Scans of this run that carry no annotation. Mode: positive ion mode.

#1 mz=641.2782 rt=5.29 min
(641.2816,100); (639.2995,58); (199.1475,17); (581.2584,11); (579.2747,7); (519.2522,7)
(200.1523,6); (257.1876,6); (157.1050,4); (459.2311,3); (522.2413,3); (521.2363,3)
(173.1302,3); (260.1714,3); (582.2643,3); (580.2908,3); (128.0600,3); (133.1016,2)

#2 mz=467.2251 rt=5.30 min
(467.2313,100); (408.2064,17); (347.1928,11); (407.1990,10); (205.1535,9); (261.1591,8)
(185.1569,8); (309.2793,8); (457.9639,7); (99.0782,6); (394.8114,6); (450.1638,6)
(465.2032,6); (347.1116,6); (137.1340,6); (243.0485,6); (115.0544,5); (201.1339,5)

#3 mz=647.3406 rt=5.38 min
(335.1656,100); (353.1770,30); (645.4167,17); (571.2728,12); (336.1573,12); (336.1836,12)
(354.1783,11); (271.1715,9); (131.0872,8); (102.0678,7); (228.2155,7); (143.0910,7)
(337.1597,7); (644.4078,7); (207.1287,6); (644.0011,6); (190.1222,6); (561.3126,6)

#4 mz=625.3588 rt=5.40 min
(622.0286,100); (623.0306,30); (540.0056,11); (245.9366,7); (477.9920,5); (558.0176,4)
(243.9406,4); (413.9748,4); (269.9382,4); (331.1923,3); (475.9939,3); (289.9431,3)
(393.9697,3); (313.1828,3); (290.9269,3); (247.9325,3); (455.9873,2); (331.9532,2)

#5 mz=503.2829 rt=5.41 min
(503.2834,100); (187.1501,8); (171.1371,6); (118.0917,6); (247.1712,6); (501.3341,6)
(456.2112,6); (427.2261,5); (164.1517,5); (201.1657,5); (469.3593,5); (487.2551,5)
(195.0018,5); (458.1612,5); (219.9238,4); (356.1452,4); (169.1541,4); (178.9845,4)

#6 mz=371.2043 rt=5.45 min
(371.2043,100); (346.2090,11); (328.2028,8); (133.1039,7); (346.7232,5); (265.1244,4)
(200.0880,4); (261.1051,4); (369.3235,4); (323.2475,3); (224.1058,3); (191.1793,3)
(347.2037,3); (113.0954,3); (131.0856,3); (191.1430,3); (345.2134,3); (185.0281,3)

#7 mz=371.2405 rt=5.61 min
(371.2405,100); (199.1679,1); (196.0849,1); (218.0963,1); (207.0543,1); (117.0405,1)
(327.1982,1); (248.0113,1); (219.0294,1); (225.1334,1); (110.0641,1); (328.2013,1)
(189.0376,1); (238.1328,1); (235.2436,1); (238.9475,1); (166.0727,1); (121.0992,1)

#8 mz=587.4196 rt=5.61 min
(199.1694,100); (569.3909,22); (587.4205,17); (200.1728,12); (570.3947,6); (133.0849,5)
(89.0591,4); (177.1121,3)

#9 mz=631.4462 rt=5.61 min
(199.1695,100); (631.4460,17); (613.4177,13); (200.1738,12); (133.0856,5); (614.4197,5)
(89.0590,5); (177.1122,2)

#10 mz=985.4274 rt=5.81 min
(985.4264,100); (983.4495,47); (119.0837,21); (981.4341,18); (925.4246,15); (926.4005,14)
(565.2772,11); (625.2847,11); (923.4064,11); (923.4532,10); (185.1357,9); (195.1160,9)
(684.3642,9); (982.4564,9); (809.9560,8); (183.1193,8); (745.3304,8); (175.1037,8)

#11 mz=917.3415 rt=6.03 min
(577.1349,100); (578.1360,39); (193.0498,16); (149.0218,16); (579.1461,13); (386.0907,8)
(385.0859,8); (133.1036,6); (161.1284,5); (913.4360,5); (341.0667,5); (914.4579,5)
(915.3940,4); (89.0563,4); (194.0519,4); (857.4268,4); (187.1560,4); (141.0704,4)

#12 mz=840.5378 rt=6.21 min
(840.5385,100); (837.5017,12); (838.0045,9); (838.5065,7); (227.2008,4); (228.2037,3)
(639.3538,3); (133.0856,3); (836.5878,2); (839.0085,2); (89.0588,2); (177.1115,2)

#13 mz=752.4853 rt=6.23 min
(752.4858,100); (749.4500,7); (749.9518,6); (750.4538,3); (133.0857,3); (89.0586,3)
(551.3056,3); (177.1131,3); (227.2018,2); (228.2034,2); (221.1401,1)

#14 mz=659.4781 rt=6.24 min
(227.2008,100); (659.4787,16); (228.2041,15); (641.4470,10); (133.0858,8); (89.0592,7)
(177.1120,4); (642.4521,4)

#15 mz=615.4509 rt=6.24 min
(227.2008,100); (228.2036,14); (615.4506,13); (597.4217,10); (89.0593,6); (133.0852,6)
(177.1125,4); (598.4243,4)

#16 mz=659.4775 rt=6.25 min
(227.2007,100); (659.4775,25); (641.4474,16); (228.2046,15); (133.0856,8); (89.0592,6)
(642.4524,5); (177.1122,4); (221.1381,2)

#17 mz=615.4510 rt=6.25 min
(227.2010,100); (615.4517,15); (228.2042,14); (597.4211,14); (133.0857,7); (89.0590,5)
(598.4262,4); (177.1127,2)

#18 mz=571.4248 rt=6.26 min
(227.2008,100); (553.3941,18); (228.2041,16); (571.4245,11); (133.0858,6); (554.3981,6)
(89.0590,4); (177.1118,3)

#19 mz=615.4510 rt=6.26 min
(227.2010,100); (615.4516,19); (597.4216,19); (228.2043,17); (133.0856,7); (598.4247,6)
(89.0594,5); (177.1124,3)

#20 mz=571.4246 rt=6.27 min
(227.2008,100); (228.2042,15); (553.3952,15); (571.4250,10); (133.0859,5); (554.3971,5)
(89.0594,4); (177.1131,3)

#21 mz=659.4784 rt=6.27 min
(227.2009,100); (659.4780,18); (228.2047,15); (641.4484,11); (133.0857,7); (89.0594,6)
(177.1128,4); (642.4521,3); (597.4205,2)

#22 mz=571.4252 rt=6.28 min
(227.2010,100); (553.3955,17); (228.2046,16); (571.4252,10); (554.3981,5); (133.0857,5)
(89.0595,4); (177.1120,3)

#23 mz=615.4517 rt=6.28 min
(227.2011,100); (228.2043,15); (597.4217,13); (615.4525,12); (133.0862,5); (89.0591,5)
(598.4254,4); (177.1128,3)

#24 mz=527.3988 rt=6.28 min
(227.2009,100); (509.3698,16); (228.2044,14); (527.4002,6); (510.3713,5); (133.0854,4)
(89.0593,3); (177.1125,2)

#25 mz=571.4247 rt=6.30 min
(227.2011,100); (553.3958,17); (228.2043,16); (571.4256,11); (554.3989,6); (133.0856,5)
(89.0594,4); (177.1125,2)

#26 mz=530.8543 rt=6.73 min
(255.2316,100); (529.3215,29); (177.1109,19); (256.2375,18); (133.0859,17); (522.3371,12)
(89.0581,10); (231.2066,9); (522.8445,7); (221.1379,6); (144.0766,5); (117.0531,5)
(409.2940,5); (523.3431,5); (210.1129,4); (85.0997,4); (276.1555,4); (457.2776,4)

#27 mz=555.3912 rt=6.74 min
(227.2015,100); (255.2325,20); (228.2044,14); (553.2973,13); (256.2353,7); (89.0590,7)
(133.0856,7); (509.3680,6); (121.1009,4); (177.1098,4); (544.8485,4); (221.1403,3)
(553.3829,3); (553.8783,3); (552.8354,3); (161.1337,3); (231.2118,3); (493.2851,3)

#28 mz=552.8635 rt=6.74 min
(227.2006,100); (255.2307,29); (228.2042,17); (256.2344,6); (551.3231,6); (552.8636,4)
(133.0844,4); (544.3558,4); (509.3668,3); (550.3303,3); (549.3422,3); (87.0428,3)
(491.3028,3); (550.8242,2); (89.0579,2); (177.1208,2); (85.1008,2); (227.1571,2)

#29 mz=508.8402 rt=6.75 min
(255.2327,100); (227.2017,33); (256.2353,28); (89.0599,21); (133.0870,11); (177.1121,10)
(507.2950,10); (500.8298,6); (228.2041,6); (188.1032,5); (131.0700,4); (447.2741,4)
(95.0856,3); (500.3223,3); (506.3122,3); (387.2577,3); (166.0854,3); (315.2144,3)

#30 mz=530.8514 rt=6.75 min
(255.2327,100); (529.3041,32); (256.2352,25); (89.0599,10); (530.8592,10); (177.1131,9)
(457.2833,9); (133.0867,8); (522.3458,5); (387.3059,4); (232.1326,3); (117.0546,3)
(210.1164,3); (231.2057,3); (271.1906,3); (528.0644,3); (309.1895,3); (507.2809,3)

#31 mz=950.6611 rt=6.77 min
(255.2325,100); (950.6618,50); (256.2352,16); (133.0873,10); (89.0589,6); (948.5635,3)
(299.2513,2); (175.0970,2); (87.0454,2)

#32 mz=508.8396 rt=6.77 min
(255.2318,100); (227.2012,92); (256.2336,24); (89.0600,15); (133.0847,13); (228.2024,13)
(177.1091,9); (507.2924,8); (508.8399,4); (188.1047,4); (87.0434,4); (500.3291,4)
(447.2729,3); (387.2489,3); (465.3484,3); (211.2075,3); (144.0770,3); (315.7264,2)

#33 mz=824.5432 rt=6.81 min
(824.5443,100); (255.2323,4); (256.2377,4); (820.5903,3); (595.3315,3); (821.5937,2)

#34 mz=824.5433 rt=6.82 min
(824.5431,100); (256.2365,4); (255.2326,3); (820.5888,3); (595.3315,2); (257.2405,1)
(821.5880,1)

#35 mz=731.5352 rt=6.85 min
(255.2321,100); (731.5349,33); (256.2358,16); (713.5043,13); (133.0861,6); (89.0595,5)
(714.5094,4); (177.1116,3)

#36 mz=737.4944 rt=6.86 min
(735.4870,100); (737.4935,11)

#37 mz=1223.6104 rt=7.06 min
(1223.6205,100); (1163.5950,29); (1164.6173,15); (183.1159,15); (1105.5927,13); (219.1291,12)
(864.4922,12); (945.3018,12); (984.5443,12); (177.1141,11); (1186.5862,11); (1070.8562,11)
(1159.8313,11); (683.4465,10); (1190.0073,10); (1221.5778,10); (282.1329,10); (1165.5940,10)

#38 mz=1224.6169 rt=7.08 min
(1163.6169,100); (1165.5952,89); (1221.6438,87); (145.1029,83); (97.8652,81); (197.1324,78)
(883.5353,78); (1104.5936,78); (133.0863,76); (129.0681,75); (181.1080,75); (1107.5996,75)
(179.1488,67); (128.0703,63); (213.1625,63); (80.0677,62); (1103.5924,62); (158.1148,60)

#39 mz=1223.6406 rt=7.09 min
(1103.5798,100); (1219.6667,56); (1163.5919,52); (1220.6456,47); (135.1122,46); (1145.6937,45)
(1163.5637,44); (187.1476,44); (263.1813,43); (1105.5919,40); (430.1198,38); (663.4539,38)
(816.4431,38); (1162.0509,38); (1221.7617,38); (1101.5793,37); (1220.5166,36); (1115.7489,35)

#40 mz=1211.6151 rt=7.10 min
(1211.6307,100); (1209.6394,87); (1152.5901,38); (1208.6429,38); (1031.5781,23); (1091.5903,21)
(1149.6348,20); (1151.6151,19); (1032.5690,18); (835.4661,16); (1132.0414,15); (1209.5618,14)
(1207.6111,14); (1208.8256,14); (851.4928,14); (99.9439,13); (277.0997,13); (231.1498,13)

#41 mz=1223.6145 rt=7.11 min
(1223.6124,100); (183.1162,17); (1103.6025,15); (1103.5631,15); (1163.5874,14); (239.1822,13)
(983.5417,13); (133.0838,12); (145.1017,12); (1165.5959,12); (1219.6858,11); (1221.7480,11)
(1164.6392,11); (1043.5811,10); (193.1939,10); (124.0794,10); (835.4704,10); (1105.5922,10)

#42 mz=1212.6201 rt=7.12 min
(1212.6226,100); (1209.6337,61); (1210.6399,46); (1151.5811,18); (971.5370,14); (1091.5736,14)
(1149.6166,11); (1031.5830,10); (1031.5526,9); (1155.5966,9); (1153.5748,9); (159.1158,9)
(913.9700,9); (1092.6063,8); (792.4952,8); (181.1024,8); (1150.6224,8); (183.1178,7)

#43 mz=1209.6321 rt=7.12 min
(1209.6405,100); (1151.5919,51); (1207.6519,41); (171.1140,24); (1152.5885,24); (1149.6357,20)
(1091.6122,20); (670.4238,19); (1032.5659,18); (851.4869,17); (291.2088,16); (1029.5817,16)
(1174.2018,15); (173.1329,15); (1012.6152,15); (201.1650,15); (662.7046,15); (1085.9958,15)

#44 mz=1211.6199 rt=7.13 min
(1211.6263,100); (1209.6285,49); (1151.6071,10); (1207.6144,8); (1149.6532,7); (1150.6108,7)
(1029.5743,6); (911.5042,6); (319.2411,6); (1208.6243,6); (1034.5587,5); (161.1303,5)
(1092.5704,5); (1207.6813,5); (1091.5969,5); (1092.6224,5); (1193.5665,5); (971.5466,5)

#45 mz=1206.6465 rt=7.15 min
(1206.6577,100); (1151.5891,97); (1091.5856,78); (1119.6425,73); (89.0582,67); (1144.6034,67)
(1150.6195,62); (1151.6467,57); (1152.6342,54); (177.1112,53); (1146.0768,53); (161.1321,51)
(239.1485,51); (1053.5151,47); (972.5378,46); (1142.6296,45); (1082.6014,44); (623.6367,43)

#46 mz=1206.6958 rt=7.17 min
(135.1159,100); (1151.6002,90); (1089.5895,57); (1091.5813,56); (589.4282,51); (851.4749,51)
(159.1188,50); (117.0683,48); (903.5434,47); (1029.5543,44); (954.4803,39); (183.1185,38)
(972.5457,38); (1149.6270,38); (175.1443,38); (1031.5577,38); (1175.6261,38); (161.1252,37)

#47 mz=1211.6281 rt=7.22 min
(1211.6218,100); (1209.6393,61); (1151.6010,22); (1152.6029,12); (1208.6658,11); (972.5422,10)
(1091.5588,10); (1092.5667,10); (971.5312,9); (1031.5713,9); (851.4849,9); (129.0673,8)
(1149.6063,7); (1207.7026,7); (1032.5594,6); (911.5060,6); (1029.5750,6); (187.1493,6)

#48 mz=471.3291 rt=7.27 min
(471.3319,100); (469.3200,12); (233.2354,9); (346.6948,8); (427.2578,8); (228.2005,8)
(280.1291,8); (299.2592,8); (311.2977,7); (345.3011,7); (433.2538,7); (85.1001,6)
(255.2381,6); (343.2295,6); (361.2122,6); (107.0856,6); (175.1306,6); (95.0852,6)

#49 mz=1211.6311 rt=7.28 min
(1211.6260,100); (1209.6344,30); (1151.5972,13); (1091.5771,13); (1031.5586,11); (1092.5945,11)
(1207.6611,11); (1152.6105,9); (1029.5629,9); (971.5337,9); (911.5009,8); (972.5386,7)
(1089.5872,7); (1152.5653,6); (1209.7526,6); (1209.5029,6); (1149.6270,6); (791.4846,5)

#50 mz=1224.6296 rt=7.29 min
(1163.6104,100); (1103.5614,78); (1043.5358,74); (1164.6046,69); (1104.5688,63); (983.5520,59)
(211.1474,52); (254.1405,48); (1105.6290,47); (923.5181,46); (1165.6071,46); (193.1028,43)
(159.1139,41); (1166.5880,41); (863.5009,40); (872.6561,40); (1222.7543,37); (181.1020,37)

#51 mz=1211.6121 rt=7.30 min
(1209.6387,100); (1152.5972,53); (1091.5787,44); (971.5403,41); (1031.5560,33); (1092.5664,24)
(1151.6212,22); (1149.6464,20); (1207.6549,20); (1033.5693,19); (1151.5865,19); (972.5596,19)
(1207.6160,19); (1032.5571,15); (911.5186,15); (912.4933,14); (1150.6365,13); (1153.7709,13)

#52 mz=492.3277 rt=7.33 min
(283.2635,100); (171.1372,25); (89.0585,18); (284.2642,15); (177.1157,14); (133.0873,10)
(375.2791,9); (283.2068,8); (172.1432,8); (151.1455,8); (237.2261,7); (195.1171,7)
(465.3938,7); (166.0925,6); (357.2723,6); (327.2906,6); (485.3014,6); (285.2678,5)

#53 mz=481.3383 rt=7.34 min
(283.2636,100); (133.0851,32); (479.3349,24); (284.2661,23); (177.1115,21); (89.0597,17)
(221.1397,11); (95.0864,4); (175.0974,4); (87.0429,4); (155.0975,4); (178.1163,3)
(102.0658,3); (269.2549,3); (124.0798,2); (397.2365,2); (463.1018,2); (121.0648,2)

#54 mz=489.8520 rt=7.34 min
(283.2643,100); (171.1372,14); (89.0585,12); (284.2707,10); (133.0872,9); (488.2964,9)
(239.2416,5); (95.0842,5); (124.0788,4); (177.1117,4); (109.1000,3); (390.2566,3)
(255.2307,3); (221.1356,3); (487.3668,3); (137.1369,3); (80.0525,3); (254.7895,3)

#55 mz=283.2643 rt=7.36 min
(283.2658,100); (243.2335,21); (281.2343,18); (109.0996,16); (167.1475,14); (242.2839,14)
(265.9196,12); (139.1175,12); (225.2193,12); (95.0869,11); (113.9680,11); (260.9027,11)
(265.2515,11); (129.0891,10); (264.2399,10); (184.1368,10); (119.0840,9); (98.1082,9)

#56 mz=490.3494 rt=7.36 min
(283.2640,100); (89.0590,14); (284.2680,13); (488.2954,9); (488.7969,8); (133.0848,7)
(177.1075,6); (255.2330,6); (166.0898,5); (239.2373,5); (171.1434,4); (487.3340,4)
(131.0719,4); (285.2737,3); (85.1002,3); (283.2048,3); (481.2608,3); (488.2538,3)

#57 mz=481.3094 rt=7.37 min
(481.3075,100); (283.2633,71); (284.2659,16); (89.0593,14); (133.0854,11); (177.1121,7)
(285.2700,3); (479.3357,3); (239.2367,2); (87.0427,2); (221.1405,2); (470.3157,2)
(155.0995,2); (131.0710,2); (351.7006,2); (351.2023,2); (124.0808,2); (102.0660,1)

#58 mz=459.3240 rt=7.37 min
(283.2635,100); (89.0593,38); (133.0851,23); (284.2682,19); (457.3483,18); (177.1135,14)
(221.1404,6); (285.2675,6); (80.0548,4); (155.1000,4); (239.2405,3); (85.0998,3)
(134.0885,3); (123.1135,2); (117.0893,2); (165.0919,2)

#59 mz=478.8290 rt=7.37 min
(283.2630,100); (284.2657,18); (133.0839,15); (89.0600,14); (221.1369,5); (177.1100,5)
(470.3154,5); (95.0852,3); (239.2344,3); (124.0803,3); (175.0915,3); (171.1399,3)
(85.1006,3); (188.1035,2); (81.0688,2); (333.1884,2); (87.0447,2)

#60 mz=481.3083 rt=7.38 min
(481.3071,100); (283.2626,66); (133.0853,14); (284.2667,13); (89.0592,10); (177.1112,7)
(479.3317,4); (87.0423,3); (239.2373,3); (155.0981,2); (478.2974,2); (285.2700,2)
(478.8083,2); (243.1589,1); (470.3182,1); (83.0833,1)

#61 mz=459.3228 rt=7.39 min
(283.2621,100); (133.0857,33); (284.2643,24); (89.0599,19); (177.1131,11); (221.1368,8)
(457.3456,8); (199.1242,5); (155.0945,5); (239.2372,4); (87.0420,4); (124.0807,3)
(137.1320,3); (90.0620,3); (265.1686,2); (131.0745,2); (102.0631,2); (81.0722,2)

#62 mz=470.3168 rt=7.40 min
(283.2627,100); (284.2645,24); (89.0611,10); (239.2352,7); (166.0894,4); (377.2346,4)
(133.0844,4); (177.1115,4); (467.3026,3); (85.0993,3); (285.7149,3); (97.1008,3)
(297.2438,3); (232.1348,2); (252.7243,2); (285.2679,2); (255.1454,2); (351.1940,2)

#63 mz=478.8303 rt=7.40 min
(283.2643,100); (255.2303,26); (284.2665,22); (133.0846,16); (89.0607,7); (124.0793,5)
(470.3445,5); (177.1072,5); (239.2395,4); (256.2309,3); (351.2210,3); (421.2275,3)
(444.2642,3); (151.1048,3); (265.1610,3); (210.1132,3); (196.0889,2); (221.1382,2)

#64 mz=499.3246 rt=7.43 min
(499.3251,100); (283.2623,13); (497.3515,6); (496.3174,3); (89.0622,3); (492.3298,3)
(261.2566,3); (133.0842,3); (109.0976,3); (321.2775,2); (267.1893,2); (379.3204,2)
(146.1001,2); (256.2331,2); (210.1197,2); (255.2330,2); (123.1146,2); (160.0446,2)

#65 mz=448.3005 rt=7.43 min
(283.2616,100); (284.2658,47); (239.1486,26); (183.1801,18); (98.9831,15); (133.0872,14)
(149.0985,13); (149.0314,11); (267.0903,10); (445.3207,10); (285.2707,10); (141.0887,9)
(296.2363,9); (165.0892,9); (152.1008,8); (298.2645,8); (312.1859,8); (255.2294,8)

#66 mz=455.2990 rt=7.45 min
(455.2958,100); (133.0871,20); (283.2599,15); (453.3170,15); (134.1120,9); (277.1014,9)
(335.2269,8); (123.0409,8); (109.1015,7); (393.7219,7); (409.2839,7); (125.0972,7)
(117.0638,7); (173.9956,7); (245.0409,7); (291.2251,7); (337.2559,7); (452.3657,7)

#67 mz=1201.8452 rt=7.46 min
(1201.8424,100); (159.1152,15); (660.4187,10); (461.3416,9); (169.1038,8); (1145.6289,7)
(814.5131,7); (454.3655,7); (988.0394,6); (193.0841,6); (352.3133,6); (404.2660,6)
(542.4235,6); (292.2169,6); (369.2968,6); (602.4593,6); (1137.5574,6); (1197.8916,6)

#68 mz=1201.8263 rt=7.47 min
(263.1811,100); (1142.6039,70); (298.1724,67); (127.0795,64); (1170.6749,64); (1199.6688,64)
(235.1919,62); (320.1792,61); (366.1810,61); (1081.6014,59); (185.1318,58); (325.2152,58)
(719.4045,58); (812.9169,58); (1137.6305,56); (724.8801,55); (763.5239,55); (248.2053,53)

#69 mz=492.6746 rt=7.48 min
(283.2635,100); (309.2756,74); (133.0831,48); (284.2658,35); (255.2309,28); (89.0574,25)
(177.1150,20); (221.1364,14); (310.2767,12); (146.0988,11); (107.0835,8); (483.2625,8)
(155.0983,7); (107.0692,7); (153.1196,7); (140.0715,7); (256.2076,6); (227.1947,6)

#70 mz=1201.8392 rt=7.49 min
(1201.8367,100); (636.4041,10); (1197.8914,9); (719.5106,8); (415.2710,8); (1198.2469,7)
(1143.6191,7); (967.6542,6); (1084.6353,6); (283.2687,6); (1199.7047,6); (483.3351,5)
(121.1459,5); (712.0274,5); (163.1512,5); (903.4656,5); (948.6709,5); (647.4528,5)

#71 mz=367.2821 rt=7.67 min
(367.2796,100); (365.2856,13); (123.0808,11); (187.1578,10); (135.1212,9); (117.0855,8)
(263.2383,8); (365.1844,8); (281.1187,7); (352.2845,7); (228.2038,7); (184.9910,6)
(309.1664,6); (349.2550,6); (294.1992,5); (285.0059,5); (350.3221,5)

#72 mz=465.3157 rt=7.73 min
(465.3214,100); (405.2997,20); (166.0890,14); (345.2842,13); (421.3434,10); (133.0807,9)
(283.1700,7); (463.3068,7); (157.1233,7); (265.8687,7); (307.2704,7); (310.2895,7)
(82.9717,6); (290.1080,6); (295.3083,6); (137.0878,5); (177.1584,5); (190.9993,5)

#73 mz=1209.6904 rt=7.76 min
(1207.6996,100); (1089.6362,65); (1206.6840,59); (1149.6467,58); (1029.6227,57); (1206.7581,54)
(1207.7874,51); (1151.0662,50); (1146.6699,47); (902.2704,45); (117.0727,44); (1092.5979,42)
(1146.7101,42); (1126.7374,41); (887.6022,40); (87.0415,39); (1151.6147,37); (199.1496,34)

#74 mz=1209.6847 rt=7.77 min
(1209.6803,100); (1207.6763,40); (1029.5945,27); (1089.6257,27); (1206.6897,23); (1207.8297,21)
(1151.6405,20); (1149.6544,19); (213.1604,17); (211.1504,15); (273.1602,15); (909.5895,14)
(1031.5974,14); (850.5649,14); (87.0423,13); (1148.6838,13); (1205.6721,13); (495.8133,13)

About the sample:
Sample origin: Homo sapiens
Acquired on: maXis impact HD
Material: stool (fecal swab)
Method: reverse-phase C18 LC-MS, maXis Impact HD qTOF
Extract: 90% ethanol-water
Data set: American Gut Phase 1 - Metabolomics
MassIVE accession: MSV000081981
